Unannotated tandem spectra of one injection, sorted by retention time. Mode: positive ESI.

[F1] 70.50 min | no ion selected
596.30:50 871.70:100

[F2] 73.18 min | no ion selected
453.80:100 479.20:100

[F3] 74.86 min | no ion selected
571.30:100

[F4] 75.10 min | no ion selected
428.70:100

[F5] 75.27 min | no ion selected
646.10:100

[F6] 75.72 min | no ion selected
589.80:100

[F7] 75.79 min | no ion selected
453.60:100

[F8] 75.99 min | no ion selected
505.60:100

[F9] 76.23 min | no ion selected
665.70:100

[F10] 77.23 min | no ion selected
889.90:100

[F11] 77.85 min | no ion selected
482.20:100

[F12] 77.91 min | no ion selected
631.00:100

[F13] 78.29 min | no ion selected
814.70:100

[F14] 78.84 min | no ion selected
815.00:100

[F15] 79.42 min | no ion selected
450.60:100

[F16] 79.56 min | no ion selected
493.20:100 520.80:100

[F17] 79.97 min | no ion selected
407.90:100

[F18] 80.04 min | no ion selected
755.70:100

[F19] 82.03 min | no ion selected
870.20:100 943.40:100

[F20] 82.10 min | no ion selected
1111.60:100

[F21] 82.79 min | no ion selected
564.40:100

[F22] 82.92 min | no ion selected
409.30:100

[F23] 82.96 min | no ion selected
453.20:100

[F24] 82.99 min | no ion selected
665.20:100

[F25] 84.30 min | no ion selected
424.30:100

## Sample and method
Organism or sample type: Homo sapiens
Mass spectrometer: ABI Sciex 4000 QTrap
Run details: method: reversed phase, PE detection; material: cultured human fibroblasts; chromatography: Reversed phase; Aquity BEH C18 (150 × 1.0 mm, 1.7 μm)
Dataset: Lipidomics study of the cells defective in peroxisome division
